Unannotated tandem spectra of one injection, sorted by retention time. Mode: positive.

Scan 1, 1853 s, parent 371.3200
- s, > 20 %: 128.9968,147.0004,241.0854,259.1155,328.9739
- m, 5–20 %: 194.9817,353.0467,355.0730
- w, ≤ 5 %: 111.0134,259.7232,294.9479,310.9738

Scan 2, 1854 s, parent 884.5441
- s, > 20 %: 184.0731,797.5039
- m, 5–20 %: 109.9732,190.7833,251.9751,315.2874,338.3654,373.3138,402.0274,449.9632,482.3958,501.8386,513.2308,621.8842,668.7119,680.3875,808.0223
- w, ≤ 5 %: 563.4501

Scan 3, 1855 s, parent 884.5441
- s, > 20 %: 699.5813,797.5800,866.6091
- m, 5–20 %: 798.6259,799.8145,824.3733,825.3307,843.1431,848.7333,867.4097
- w, ≤ 5 %: 443.3997,509.3184,600.2540,648.4245,706.6000,803.5649,829.5488,854.4897

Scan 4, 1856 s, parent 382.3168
- s, > 20 %: 103.0716,175.0540,337.3144,364.4075
- m, 5–20 %: 319.2506,322.1474,323.3209,341.2138,346.3051,347.3783,365.3210
- w, ≤ 5 %: 100.0623,119.0496,125.0762,277.3467,298.1763,325.1125,351.9607

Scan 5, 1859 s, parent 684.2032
- s, > 20 %: 149.0449,221.0843,225.0429,341.0183,355.0702,359.0287,429.0890
- m, 5–20 %: 167.0554,223.0631,239.0947,281.0513,285.0094,299.0627,400.9831,418.9981
- w, ≤ 5 %: 184.0726,207.0311,475.0042

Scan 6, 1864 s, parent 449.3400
- s, > 20 %: 389.1812,393.1292,404.1786,431.2675,432.2019,433.1527,449.3459
- m, 5–20 %: 99.0961,284.9397,290.3412,309.2915,313.3513,361.3341,386.1284,390.0822,403.4420,413.3328,440.3459

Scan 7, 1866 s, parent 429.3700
- s, > 20 %: 318.9139,341.0300,342.0276
- m, 5–20 %: 174.0865,297.2579,384.3026,411.3786
- w, ≤ 5 %: 208.9171,271.2400,359.0503,366.3328,369.2047,393.3471,412.2473

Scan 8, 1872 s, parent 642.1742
- s, > 20 %: 579.0820
- m, 5–20 %: 563.0923,596.9763,623.7411,624.3842
- w, ≤ 5 %: 297.1122,341.3580,357.1363,431.0950,505.1820,543.4271,561.5539,582.4962,607.5292,625.4263

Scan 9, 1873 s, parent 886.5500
- s, > 20 %: 626.5591,701.6503,799.5688,850.5527,868.5868
- m, 5–20 %: 341.2495,342.2592,610.4022,625.8384,683.4924,746.8778,805.5398,826.7937,827.5902,869.5835
- w, ≤ 5 %: 395.3760,798.7013,801.8907

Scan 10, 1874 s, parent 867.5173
- s, > 20 %: 385.2464,682.6149,849.6604
- m, 5–20 %: 465.3791,584.0820,622.0776,657.1837,695.5760,764.5344,769.6382,775.8951,782.7543,807.5886,809.7052,821.6404,824.6066,831.6395,850.6998

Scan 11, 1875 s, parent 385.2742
- s, > 20 %: 103.1130,131.0840,135.0959,157.0814,169.1278,175.1776,187.1765,241.2392,255.2672,293.2047,324.3817,329.1361,338.3260,339.3716,340.3531,367.3323
- m, 5–20 %: 129.0323,173.2038

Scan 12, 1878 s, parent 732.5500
- s, > 20 %: 184.0107
- m, 5–20 %: 714.6230,715.4897
- w, ≤ 5 %: 611.8837,634.6111,676.7145,687.1393

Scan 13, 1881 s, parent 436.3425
- s, > 20 %: 98.9843,100.1122,149.0234
- m, 5–20 %: 167.0338,320.0942,332.3260,349.2913,373.1004

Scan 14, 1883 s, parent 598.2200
- s, > 20 %: 373.0663,521.1442
- m, 5–20 %: 371.0601,372.0883,505.1100,520.2602
- w, ≤ 5 %: 357.0061,447.1098

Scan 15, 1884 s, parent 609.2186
- s, > 20 %: 267.2705,268.2491,355.1530,533.2395,546.5870,551.4536,553.1378,563.4446,564.4832,573.3564,590.7822,591.6080,592.4321
- m, 5–20 %: 511.4786,527.4286,532.0420,545.5299,549.5114

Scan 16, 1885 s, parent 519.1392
- s, > 20 %: 149.0449,167.0553,281.0512,299.0622,344.9765,415.0383
- m, 5–20 %: 100.1120,106.8601,221.0833,225.0441,238.0109,324.3086,326.7770,326.9656,341.0155,359.0275,459.2493,495.4219

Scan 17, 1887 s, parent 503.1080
- s, > 20 %: 149.0449,167.0553,221.0842,281.0512,299.0619,344.9762,359.0290,415.0367
- m, 5–20 %: 147.0655,239.0950,326.9660,341.0178

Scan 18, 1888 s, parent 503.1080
- s, > 20 %: 281.0320,415.0525
- m, 5–20 %: 221.0002,340.9888
- w, ≤ 5 %: 281.7184,299.0844,484.5248,485.4060

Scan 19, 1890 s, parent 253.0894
- s, > 20 %: 192.9645,194.9359,210.9849,217.1144,235.1004
- m, 5–20 %: 111.1206,121.0506,169.0623,175.1261,179.0871,197.0677,207.2325,210.1554,225.1337
- w, ≤ 5 %: 155.0839,177.1372,195.8133,211.9147

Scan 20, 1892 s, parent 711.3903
- s, > 20 %: 653.3589,666.4906,693.5797
- m, 5–20 %: 348.3893,415.2028,526.5106,555.4288,570.4780,581.6257,587.6157,612.4142,613.5747,629.5403,635.1630,648.6024,651.4072,675.2020,694.6268

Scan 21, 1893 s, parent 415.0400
- s, > 20 %: 326.9500,397.1133
- m, 5–20 %: 328.0221,337.2153,338.3046,341.0110,344.8883,351.3054,352.2403,356.9366,369.2369,370.1729,379.2958
- w, ≤ 5 %: 175.0757,209.0878,267.1515,283.2778,301.2411

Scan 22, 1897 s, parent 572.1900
- s, > 20 %: 523.2134,554.4919,555.4231
- m, 5–20 %: 301.1737,372.3212,373.1804,374.2548,375.2195,387.4207,419.3786,491.4128,498.3310,509.4345,512.5618,514.3761,522.1364,553.8364,563.9292

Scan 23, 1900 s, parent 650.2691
- s, > 20 %: 184.0487,371.2516,465.4089,519.2607,587.4756,592.2734,605.4738,606.6169,631.8352,632.5654
- m, 5–20 %: 487.2099,520.3611,533.5144,569.4045,593.2160,594.4144,614.5125,633.9822

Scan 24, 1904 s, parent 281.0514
- s, > 20 %: 263.1825
- m, 5–20 %: 207.0550,221.0791,223.1967,225.0411,235.1716,245.2455,253.1972,262.2704,264.1127
- w, ≤ 5 %: 123.1071,163.1434,165.1132,179.1643,205.1500,220.2292,238.1525,239.2038

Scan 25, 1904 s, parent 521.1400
- s, > 20 %: 280.9998,282.9971,502.4007,505.0891
- m, 5–20 %: 282.0042,366.3444,503.3433,504.1858
- w, ≤ 5 %: 475.2702

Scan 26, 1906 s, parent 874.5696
- s, > 20 %: 689.6323,824.6133,856.6146
- m, 5–20 %: 183.9912,590.2471,702.4220,752.5146,756.6484,770.7621,776.6807,787.5874,801.6749,806.7487,815.4025,816.3241,842.6776,857.7100
- w, ≤ 5 %: 800.5850

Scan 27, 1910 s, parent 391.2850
- s, > 20 %: 113.0489,148.9725,260.9703,279.1179
- m, 5–20 %: 71.0922,166.9843,373.2664
- w, ≤ 5 %: 233.0961,247.0639,275.0890,289.2084

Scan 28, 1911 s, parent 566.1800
- s, > 20 %: 521.1719,548.4200
- m, 5–20 %: 184.1193,281.0987,372.1084,468.3663,503.1501,505.7271,506.3852,520.3432,522.1920,530.3914,547.4653,549.4497
- w, ≤ 5 %: 222.9632,299.0363,371.1533,550.1762

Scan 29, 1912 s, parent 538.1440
- s, > 20 %: 104.1071,149.0449,184.0733,281.0515,283.0485,299.0619,301.0591,417.0348,419.8518
- m, 5–20 %: 151.0418,167.0559,282.0526,300.0625,322.9142,344.9766,346.9746,361.0259,478.8649

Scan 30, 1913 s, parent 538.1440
- s, > 20 %: 505.0999,521.0839
- m, 5–20 %: 280.9696,283.0652
- w, ≤ 5 %: 282.0807,475.5275,493.4456,519.2155

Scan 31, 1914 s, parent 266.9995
- s, > 20 %: 211.1166,249.1831
- m, 5–20 %: 149.1542,151.1226,169.1571,179.0898,191.1994,209.0952,221.1815,225.1724,239.2375
- w, ≤ 5 %: 123.0364,137.1062,155.0834,193.0979,203.2235,221.9916,250.2519

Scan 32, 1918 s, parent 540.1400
- s, > 20 %: 477.4606,495.3988,507.0764,522.4670,523.1678
- m, 5–20 %: 282.9980,285.0212,326.9499,355.4136,459.3849,479.4406,494.5947,505.1723,521.4915
- w, ≤ 5 %: 301.0385,435.3936,480.5075,482.3119

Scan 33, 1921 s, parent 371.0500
- s, > 20 %: 195.0628,241.1447,259.1758,329.0162,353.1079,355.0968
- m, 5–20 %: 129.0100,146.9828,268.7260,294.9915,310.9907,325.2928
- w, ≤ 5 %: 111.0536,253.0946,326.0927,329.8939,354.2366,355.9383

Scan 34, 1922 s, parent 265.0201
- s, > 20 %: 247.1176
- m, 5–20 %: 123.0783,149.0104,177.1838,191.0861,193.2013,195.1001,205.0281,206.9548,209.0823,219.1542,223.1177,229.0698,237.1874,246.0254,247.9450
- w, ≤ 5 %: 153.1406,163.1321

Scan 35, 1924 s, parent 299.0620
- s, > 20 %: 109.1016,110.0964,249.0387,258.1950,280.2643

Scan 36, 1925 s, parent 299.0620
- s, > 20 %: 199.0710,211.2160,239.1588,253.1501,263.3257,281.2486,283.1228
- m, 5–20 %: 95.0990,183.1277,209.2265,225.0975,241.0287,243.2875,245.1832,252.1239,257.1726,258.0747,282.2772

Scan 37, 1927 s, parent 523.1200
- s, > 20 %: 223.0344,281.1130,283.0429,299.0642,460.4294,477.5561,504.5544,505.3571
- m, 5–20 %: 224.0592,225.1206,281.9958,297.1245,301.0483,459.5018,463.3918,478.4652,487.4801,506.2945

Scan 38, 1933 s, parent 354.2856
- s, > 20 %: 103.0628,175.0479,337.2261
- m, 5–20 %: 266.9693,336.2556
- w, ≤ 5 %: 309.2681

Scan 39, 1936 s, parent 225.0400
- s, > 20 %: 207.1216,208.9757
- m, 5–20 %: 123.0739,151.1671,165.1396,179.2072,183.0899,189.2326,208.0851
- w, ≤ 5 %: 109.1295,141.1789,143.1883,155.0915,167.0312,181.1127,197.1215,211.0137

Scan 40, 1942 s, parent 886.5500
- s, > 20 %: 509.2330,626.6405,701.6771,868.6842
- m, 5–20 %: 341.2686,485.2501,625.6251,683.6322,799.5850,827.0077,850.5483,869.7592
- w, ≤ 5 %: 342.4215,582.4364,665.5636,669.5697,769.8962,839.5101

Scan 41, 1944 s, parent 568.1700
- s, > 20 %: 481.3268,505.3830,519.2462,523.3198,550.4061,551.6071
- m, 5–20 %: 259.3055,282.0784,299.1956,399.3388,408.3897,487.6738,506.0574,507.8953,521.7087,522.4805,525.5186,532.6987

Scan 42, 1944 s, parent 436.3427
- s, > 20 %: 98.9842,100.1122,149.0233
- m, 5–20 %: 251.0452,436.3439
- w, ≤ 5 %: 95.0861,99.0556,111.9767,123.0809,123.1163,155.1396,169.9265,223.8824,252.0629,253.3066,271.7358,391.9048,404.1531

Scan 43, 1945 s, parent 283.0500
- s, > 20 %: 283.0486
- w, ≤ 5 %: 104.9923,227.0522,247.2430,265.1748,265.2121,265.2532,266.0215,267.0150

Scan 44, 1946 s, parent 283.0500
- s, > 20 %: 247.2311,265.1992,266.9576
- m, 5–20 %: 109.1164,151.1085,177.1379,223.1535,225.0961,237.0588,266.1267
- w, ≤ 5 %: 137.1249,143.1195,152.9017,181.1204,195.1037,209.1867,227.1929,241.1628

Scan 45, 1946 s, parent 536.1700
- s, > 20 %: 149.0450,281.0515,299.0622,415.0372
- m, 5–20 %: 167.0555,221.0845,223.0635,341.0182,344.9766,359.0292,503.1073
- w, ≤ 5 %: 147.0655,225.0428,239.0952,297.0824,326.9653,355.0708

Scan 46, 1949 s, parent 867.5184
- s, > 20 %: 385.2899,506.3646,682.6600,695.6466,849.5557
- m, 5–20 %: 269.1467,311.2805,387.4172,481.1893,482.3014,483.3614,583.2204,725.6753,787.8311,808.4948,822.9802,831.5219,850.7333

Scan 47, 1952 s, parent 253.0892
- s, > 20 %: 195.0591,211.0076,235.1958
- m, 5–20 %: 123.1112,193.1308,197.1216,217.1446
- w, ≤ 5 %: 127.1133,133.0082,135.0494,137.1203,147.1217,169.1314,175.1024,179.1230,191.1994,195.9942,211.7634

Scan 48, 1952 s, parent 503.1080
- s, > 20 %: 149.0449,167.0554,281.0513,299.0620,344.9768,359.0292,415.0367
- m, 5–20 %: 147.0654,221.0840,236.0916,239.0937,326.9655,341.0177
- w, ≤ 5 %: 283.0282,444.9881

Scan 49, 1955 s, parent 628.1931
- s, > 20 %: 341.3240,342.3765
- m, 5–20 %: 371.2223,489.1673,505.3389,547.5216,565.3019,582.7962,609.9194,610.6097,611.5566
- w, ≤ 5 %: 223.0712,269.3085,343.3211,529.5196,567.7796,583.7415,593.1037

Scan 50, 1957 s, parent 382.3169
- s, > 20 %: 103.0599,175.0708,337.2357,364.2877
- m, 5–20 %: 322.0956,323.1134,336.3973,347.2101,365.2391
- w, ≤ 5 %: 220.2787,264.2049,292.2652,297.2492,309.3514,319.3513,324.2760

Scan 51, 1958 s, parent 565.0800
- s, > 20 %: 104.1070
- m, 5–20 %: 184.0730,195.0343,267.1817,350.7961
- w, ≤ 5 %: 105.1095,166.1362,327.0915,360.8085,457.5134,479.7827,547.4873

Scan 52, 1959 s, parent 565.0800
- s, > 20 %: 370.9995,547.3693
- m, 5–20 %: 476.8041,505.5078,507.1404,546.6346,548.3765
- w, ≤ 5 %: 253.1465,403.2121,435.4031,460.8399,477.4885,490.9933,504.7770,520.4758,529.4528,530.4308,549.1116

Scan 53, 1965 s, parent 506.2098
- s, > 20 %: 155.0585,341.3000,371.1234,461.3365,487.3631,488.3690,490.0433
- m, 5–20 %: 282.1017,283.0368,284.0621,342.2221,407.2547,408.3233,418.2051,419.3022,443.4000,448.4602,460.6529

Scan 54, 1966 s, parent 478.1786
- s, > 20 %: 371.0938,433.2564,460.4571,461.3714
- m, 5–20 %: 127.1031,236.9722,348.1916,379.2709,381.2685,397.3138,415.2219,418.2344,419.2589,433.9916,435.5317,442.2639,443.4499,459.3556

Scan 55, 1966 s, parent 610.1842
- s, > 20 %: 221.0844,285.0099,299.0620,355.0700
- m, 5–20 %: 149.0449,239.0948,281.0516,400.9848,415.0369,418.9943
- w, ≤ 5 %: 167.0556,225.0426,266.9988,344.9766

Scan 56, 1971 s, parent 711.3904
- s, > 20 %: 653.4215,693.4990
- m, 5–20 %: 613.6412,626.5264,651.5004,666.6624
- w, ≤ 5 %: 418.8694,477.7035,526.5383,553.6007,570.7510,571.5328,587.5874,630.7041,635.4257,648.7651,654.4321,679.6506

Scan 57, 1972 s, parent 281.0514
- s, > 20 %: 263.1240
- m, 5–20 %: 105.0300,179.1134,207.1473,221.1412,223.1233,235.1563,239.0556,245.1141,264.1282
- w, ≤ 5 %: 153.0275,163.1278,177.1973,189.2174,206.2001,225.1098,237.1611,253.2191

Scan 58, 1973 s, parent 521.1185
- s, > 20 %: 223.0805,280.9991,297.0548,298.9623,502.5387,503.3463,504.2458
- m, 5–20 %: 366.4372,385.2209,390.2453,445.1294,458.2968,461.3338,463.1638,475.3833,476.4693,485.3639,505.2264

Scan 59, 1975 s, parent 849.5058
- s, > 20 %: 385.3566,465.3718,695.5618,831.6361
- m, 5–20 %: 293.1804,311.2575,566.3992,603.4890,621.5861,650.9633,677.6030,757.6815,775.6971,791.0122,791.6215,813.7355,817.6257,832.6703

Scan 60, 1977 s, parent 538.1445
- s, > 20 %: 104.1071,149.0450,184.0734,223.0636,281.0510,283.0482,299.0618,300.0628,301.0588,417.0351
- m, 5–20 %: 151.0421,167.0558,282.0508,322.9164,346.9737,361.0280,419.8520,478.8657

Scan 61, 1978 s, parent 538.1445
- s, > 20 %: 520.4633,521.1277
- m, 5–20 %: 280.9674,283.0320,298.9686,505.0616
- w, ≤ 5 %: 222.9631,281.9834,297.0448,493.4331,502.9905

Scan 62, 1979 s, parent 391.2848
- s, > 20 %: 113.0446,148.9471,166.9839,260.9723,279.1198
- m, 5–20 %: 373.3108

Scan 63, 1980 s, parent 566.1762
- s, > 20 %: 479.2179,507.4476,521.9168,548.7890,549.4993,550.3973
- m, 5–20 %: 221.0965,307.1378,369.2053,370.4079,478.4419,493.2323,503.5208,509.4136,520.0878,522.7304,524.4062,531.4798

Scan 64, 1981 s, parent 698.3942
- s, > 20 %: 392.2721,425.3790,557.4808,600.6230,617.5650,635.5478,640.7386,642.5297,653.4780,663.6436,680.5158,681.3821
- m, 5–20 %: 369.2371,439.4366,577.4232,601.5483,621.6258,637.9998

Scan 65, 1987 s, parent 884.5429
- s, > 20 %: 184.0732,797.5053
- m, 5–20 %: 106.8590,123.9303,178.8919,257.0567,480.4374,513.2350,633.4905,696.9117,706.8063,720.6680
- w, ≤ 5 %: 101.9219,123.0810,182.1071,186.8549,361.7830,629.3608

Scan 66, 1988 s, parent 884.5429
- s, > 20 %: 699.5753,797.5381,866.6571
- m, 5–20 %: 638.5470,725.1254,743.6748,798.4805,867.5514
- w, ≤ 5 %: 184.0438,227.2102,467.2026,616.2868,673.6871,681.4930,715.8073,808.3826,848.6406,854.1747

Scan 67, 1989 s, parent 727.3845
- s, > 20 %: 629.6982,669.3019
- m, 5–20 %: 607.6644,654.4187,671.3613,709.3876
- w, ≤ 5 %: 375.3149,542.5282,586.6420,606.7333,653.4982,667.3824,682.8539,710.3386

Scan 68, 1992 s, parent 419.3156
- s, > 20 %: 127.1561,275.1030,293.1580,401.3762
- m, 5–20 %: 148.9881,265.2108,363.2418,374.2416,377.1024,402.3022
- w, ≤ 5 %: 166.9778,279.2284,307.2700,345.2388,349.2097,356.3161,359.2012,375.1700

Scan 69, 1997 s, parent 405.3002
- s, > 20 %: 141.0714,148.9489,247.1118,261.2115,275.0446,289.0990,387.3026
- m, 5–20 %: 113.0955,127.1452,233.1647,265.1003,279.2232,293.1791,307.2886,342.2642,347.2663,360.3817,388.3056

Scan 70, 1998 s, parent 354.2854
- s, > 20 %: 103.0215,175.0608,337.2171
- m, 5–20 %: 267.0409,336.2468

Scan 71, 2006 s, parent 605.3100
- s, > 20 %: 399.1216,605.3059
- m, 5–20 %: 224.9701,265.2076,269.0990,279.1207,335.1974,337.2662,400.1044,587.5270
- w, ≤ 5 %: 161.0904,267.2499,281.0982,338.1754,531.4458,547.4651,586.7370,588.5123

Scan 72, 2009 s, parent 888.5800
- s, > 20 %: 361.2383,385.2629,485.2578,505.1885,509.2635,510.2450,703.6614,722.4478,801.5554,807.5428,825.6913,870.5306,871.5131
- m, 5–20 %: 486.2811,487.2291,693.5958,843.6023,852.5903

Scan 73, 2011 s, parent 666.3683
- s, > 20 %: 509.1857,621.3113
- m, 5–20 %: 271.2062,279.1150,335.1776,433.1544,453.1233,565.2487
- w, ≤ 5 %: 215.1434,223.0521

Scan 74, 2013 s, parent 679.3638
- s, > 20 %: 606.5051,619.4100,621.3058,661.2133,662.4855
- m, 5–20 %: 184.1558,491.4546,549.3925,562.5576,605.5885,615.5160,616.5842,618.5220,633.4399,634.5627,643.3710,644.4028,647.5593

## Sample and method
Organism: Mus musculus
Acquired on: LTQ Orbitrap Velos
Preparation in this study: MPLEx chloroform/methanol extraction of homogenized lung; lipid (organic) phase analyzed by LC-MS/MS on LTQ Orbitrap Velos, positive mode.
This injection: time: 4 days; method: lipidomics LC-MS/MS positive mode, LTQ Orbitrap Velos; material: lung
Project: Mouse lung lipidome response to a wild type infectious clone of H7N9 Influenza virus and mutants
